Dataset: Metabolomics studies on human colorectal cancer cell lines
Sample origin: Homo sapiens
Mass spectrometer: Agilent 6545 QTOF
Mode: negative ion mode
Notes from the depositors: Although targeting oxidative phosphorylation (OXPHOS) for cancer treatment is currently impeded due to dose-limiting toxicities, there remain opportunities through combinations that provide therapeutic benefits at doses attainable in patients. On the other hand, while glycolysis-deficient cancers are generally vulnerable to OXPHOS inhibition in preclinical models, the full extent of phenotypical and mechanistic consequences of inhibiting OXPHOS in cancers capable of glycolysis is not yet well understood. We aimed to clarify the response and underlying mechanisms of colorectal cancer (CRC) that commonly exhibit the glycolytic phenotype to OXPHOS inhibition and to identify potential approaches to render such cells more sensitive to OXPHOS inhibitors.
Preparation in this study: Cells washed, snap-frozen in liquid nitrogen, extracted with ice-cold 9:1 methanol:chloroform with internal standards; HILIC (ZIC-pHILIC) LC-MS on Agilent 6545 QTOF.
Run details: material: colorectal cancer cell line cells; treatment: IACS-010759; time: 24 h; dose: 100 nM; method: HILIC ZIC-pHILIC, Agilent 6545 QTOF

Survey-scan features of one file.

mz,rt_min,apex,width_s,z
306.117,16.59,3.4e5,5,-
635.141,16.59,2.2e4,16,1
367.105,16.59,1.8e4,43,1
161.061,16.59,1.8e4,26,-
679.105,16.59,1.6e4,17,1
613.159,16.59,1.5e4,13,1
143.046,16.59,1.5e4,20,-
306.075,16.60,2.3e6,18,1
350.039,16.60,1.5e4,26,-
272.088,16.62,5.1e4,18,1
288.065,16.62,1.1e4,17,-
307.098,16.63,1.1e5,17,-
272.107,16.63,2.4e4,18,-
304.060,16.63,2.1e4,16,-
261.072,16.63,1.3e4,15,-
361.006,16.63,1.1e4,24,-
417.095,16.64,1.3e4,8,-
88.052,16.72,1.2e4,24,-
88.041,16.73,2.0e4,24,-
89.025,16.79,2.3e4,40,-
179.073,16.79,2.0e4,16,1
71.014,16.79,1.8e4,20,-
242.051,16.79,1.1e4,43,-
195.051,16.80,3.0e4,17,1
179.056,16.81,4.0e4,15,1
113.024,16.81,1.5e4,47,-
417.095,16.81,1.1e4,5,-
249.994,16.84,5.8e4,21,-
78.960,16.84,2.1e4,21,-
195.067,16.84,1.5e4,18,-
89.037,16.84,1.1e4,45,-
182.058,16.87,1.2e4,18,-
244.058,16.88,1.1e4,17,-
96.971,16.89,3.3e4,18,-
96.981,16.89,2.0e4,17,-
78.970,16.90,1.1e4,22,-
177.040,16.97,2.2e4,21,1
177.056,16.97,1.1e4,22,1
146.046,16.99,1.5e6,19,-
146.066,17.00,3.9e5,9,-
102.056,17.00,1.2e5,19,-
102.069,17.00,5.9e4,19,1
148.050,17.00,1.1e4,18,-
128.035,17.03,8.4e4,22,-
128.049,17.03,4.4e4,22,1
147.064,17.03,3.2e4,22,1
147.049,17.04,5.8e4,20,-
174.040,17.05,2.9e4,17,-
326.125,17.05,2.0e4,18,-
174.057,17.05,1.6e4,16,-
314.095,17.05,1.2e4,14,-
108.013,17.14,1.5e4,25,-
313.112,17.15,1.9e4,17,-
325.124,17.16,1.0e5,24,-
325.145,17.16,5.3e4,24,-
319.026,17.16,1.4e4,24,-
127.051,17.17,5.6e4,21,-
127.065,17.17,2.7e4,21,-
145.062,17.18,1.0e6,18,-
145.076,17.18,4.1e5,22,-
167.044,17.22,1.6e4,24,-
426.020,17.25,1.2e4,19,1
292.058,17.26,1.9e4,14,1
304.069,17.33,3.2e4,16,1
304.089,17.33,1.5e4,16,-
125.011,17.34,2.7e4,24,-
125.023,17.34,1.3e4,21,-
79.958,17.35,7.3e4,24,-
79.969,17.35,3.6e4,23,-
126.016,17.37,2.1e4,22,-
124.021,17.38,4.2e5,24,-
124.007,17.39,1.1e6,20,-
126.005,17.39,3.8e4,22,1
132.030,17.39,1.7e4,20,-
1045.005,17.39,1.1e4,26,1
271.003,17.42,1.5e4,18,1
375.948,17.43,1.1e4,17,-
249.994,17.53,5.7e4,141,-
606.073,17.55,2.3e4,20,1
117.019,17.74,2.8e4,18,-
117.033,17.75,1.4e4,18,-
147.030,17.80,2.1e4,21,-
228.931,17.84,1.2e4,104,-
400.867,17.87,1.2e4,56,-
294.903,17.97,1.5e4,104,-
188.939,17.99,1.7e4,105,-
122.982,17.99,1.1e4,88,-
334.895,18.01,1.2e4,91,-
104.048,18.06,3.6e4,22,-
104.035,18.09,6.8e4,21,-
122.967,18.10,2.2e4,94,-
101.025,18.37,1.4e4,20,-
527.969,18.45,1.1e4,19,-
78.960,18.45,1.1e4,24,-
506.013,18.46,1.8e4,11,-
505.987,18.52,3.7e4,18,1
71.024,18.70,2.6e4,20,1
115.004,18.73,2.6e5,21,1
115.016,18.73,1.3e5,21,1
71.014,18.73,5.6e4,21,-
134.032,18.73,2.9e4,20,-
133.014,18.74,1.7e6,20,1
133.034,18.74,3.9e5,11,-
89.037,18.75,3.0e4,22,-
89.025,18.76,6.5e4,20,-
292.891,19.30,1.0e4,53,-
155.947,19.36,1.1e4,65,-
249.994,19.37,5.2e4,150,-
173.957,19.37,1.7e4,68,-
136.937,19.42,2.2e4,67,-
172.958,19.43,1.5e5,68,-
232.943,19.44,2.4e4,62,-
136.951,19.44,1.2e4,66,-
154.947,19.46,8.8e4,70,-
154.962,19.46,4.6e4,68,-
232.924,19.48,4.8e4,62,-
172.973,19.52,7.4e4,68,-
174.957,19.52,1.3e4,64,-
179.073,19.65,1.7e5,22,1
179.056,19.69,3.3e5,22,1
161.045,19.70,1.7e4,22,-
236.861,20.63,1.3e4,74,-
60.994,20.68,3.3e4,102,-
61.003,20.68,1.7e4,101,-
160.949,20.70,2.2e4,83,-
160.965,20.70,1.1e4,80,-
191.019,20.72,1.1e4,22,-
116.959,20.86,1.3e4,91,-
249.027,21.12,3.5e5,5,-
249.022,21.46,4.4e5,22,-
249.027,21.54,3.5e5,8,-
249.022,21.67,4.4e5,9,-
249.027,21.74,3.5e5,8,-
249.022,21.98,4.4e5,51,-
249.994,22.00,4.8e4,97,-
352.076,22.65,1.3e4,122,1
288.949,22.70,1.2e4,128,-
136.937,23.05,2.9e4,169,-
174.957,23.11,1.7e4,148,-
172.958,23.15,2.0e5,166,-
172.973,23.15,9.8e4,164,-
173.958,23.15,2.2e4,154,-
173.974,23.28,1.2e4,160,-
155.947,23.32,1.4e4,164,-
154.962,23.33,5.8e4,167,-
232.943,23.36,2.9e4,144,-
154.947,23.38,1.1e5,166,-
292.891,23.41,1.8e4,124,-
232.924,23.49,5.6e4,151,-
136.951,23.52,1.4e4,160,-
198.954,23.58,1.3e4,591,-
195.922,24.17,2.7e4,64,-
273.884,24.21,1.5e4,66,-
116.929,24.24,1.3e5,55,-
117.929,24.25,1.4e4,55,-
248.997,24.26,4.3e5,18,-
116.941,24.26,6.4e4,55,-
195.906,24.26,5.2e4,64,-
272.903,24.26,3.3e4,69,-
196.906,24.26,2.4e4,64,-
176.912,24.26,2.2e4,60,-
272.883,24.27,6.6e4,71,-
192.911,24.29,1.8e4,63,-
350.861,24.29,1.1e4,60,-
99.926,24.30,2.2e4,52,-
194.906,24.31,3.3e5,65,-
194.922,24.31,1.7e5,64,-
176.895,24.32,4.1e4,64,1
99.938,24.34,1.1e4,55,-
249.994,24.65,1.2e4,26,-
407.925,24.80,1.2e4,8,-
435.107,24.87,1.3e4,5,-
435.107,25.02,1.2e4,5,-
198.955,25.04,1.1e4,15,-
435.106,25.49,1.4e4,24,-
484.904,25.66,3.2e4,20,-
198.954,25.72,1.1e4,11,-
484.903,25.83,3.4e4,7,-
328.945,25.95,1.2e4,151,-
191.019,25.98,1.0e4,148,-
328.924,26.00,2.5e4,154,-
484.904,26.12,4.2e4,4,-
435.106,26.29,1.9e4,11,1
435.106,26.45,2.0e4,14,-
588.853,26.53,1.1e4,128,-
484.904,26.54,4.8e4,24,-
435.106,26.80,2.1e4,7,1
388.890,26.90,2.8e4,166,-
484.904,26.92,4.9e4,18,-
164.035,26.97,1.1e4,158,-
435.106,27.05,2.1e4,9,1
485.902,27.09,1.2e4,4,-
466.868,27.16,1.5e4,133,-
484.904,27.19,5.3e4,12,-
252.034,27.30,1.9e4,192,-
388.912,27.34,1.3e4,168,-
406.901,27.37,2.6e5,175,-
408.902,27.37,4.5e4,172,-
485.879,27.37,2.8e4,137,-
435.106,27.40,2.2e4,6,-
